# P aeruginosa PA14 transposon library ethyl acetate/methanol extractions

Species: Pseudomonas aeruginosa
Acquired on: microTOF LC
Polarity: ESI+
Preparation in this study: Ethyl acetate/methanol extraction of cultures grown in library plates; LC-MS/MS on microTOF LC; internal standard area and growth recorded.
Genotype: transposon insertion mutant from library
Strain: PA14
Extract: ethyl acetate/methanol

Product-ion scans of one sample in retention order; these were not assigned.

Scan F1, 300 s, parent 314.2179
[146.0611 30]
[159.0695 100]
[162.0554 33]
[172.0760 43]
[174.0604 22]
[175.0632 99]
[184.0784 22]
[188.0721 82]
[189.0744 27]
[312.2264 48]

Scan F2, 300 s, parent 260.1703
[130.0773 8]
[133.0528 9]
[146.0601 32]
[147.0673 16]
[169.1631 10]
[175.0644 100]
[176.0655 17]
[186.0572 17]
[188.0740 31]
[258.1521 16]

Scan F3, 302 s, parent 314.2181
[146.0613 34]
[159.0704 96]
[172.0786 67]
[175.0637 100]
[184.0755 23]
[186.0842 29]
[188.0726 58]
[189.0747 27]
[198.0923 23]
[312.2311 68]

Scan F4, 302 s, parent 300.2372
[159.0692 24]
[160.0705 4]
[168.0823 3]
[172.0757 29]
[174.0833 3]
[184.0766 17]
[185.0812 10]
[186.0902 12]
[298.2178 60]
[300.2346 100]

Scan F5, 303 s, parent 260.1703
[146.0610 42]
[147.0674 25]
[159.0690 10]
[173.0959 11]
[174.0563 19]
[175.0637 100]
[176.0719 21]
[186.0607 10]
[188.0704 15]
[252.9559 14]

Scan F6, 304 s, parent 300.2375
[159.0694 33]
[168.0788 4]
[172.0737 18]
[184.0755 30]
[185.0815 19]
[186.0876 7]
[298.2184 65]
[300.2332 100]

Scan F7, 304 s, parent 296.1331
[159.0683 37]
[160.0701 12]
[168.0788 14]
[172.0769 62]
[184.0755 97]
[185.0837 100]
[186.0859 31]
[198.0909 18]
[241.2516 13]
[242.1533 12]

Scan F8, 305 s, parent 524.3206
[132.0401 11]
[153.1311 15]
[187.0552 11]
[211.1288 100]
[329.1521 9]
[357.1901 61]
[358.2097 9]
[379.2271 11]
[381.2589 55]
[434.2351 10]

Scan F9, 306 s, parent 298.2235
[159.0695 67]
[160.0741 5]
[168.0810 12]
[172.0757 51]
[173.0846 11]
[184.0768 100]
[185.0838 52]
[186.0907 27]
[199.1014 5]
[212.1136 5]

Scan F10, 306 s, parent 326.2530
[159.0683 44]
[172.0739 58]
[173.0799 18]
[183.0694 11]
[184.0790 31]
[185.0839 11]
[198.0890 25]
[212.1127 19]
[258.1503 11]
[324.2328 100]

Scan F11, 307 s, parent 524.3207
[89.0612 11]
[113.9968 10]
[153.1232 13]
[211.1333 43]
[245.0349 13]
[300.2206 10]
[357.1875 34]
[358.1833 10]
[381.2591 100]
[382.2669 14]

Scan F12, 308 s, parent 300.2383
[159.0691 28]
[160.0728 3]
[168.0796 3]
[172.0770 21]
[173.0847 3]
[184.0759 21]
[185.0830 14]
[186.0923 7]
[298.2188 42]
[300.2342 100]
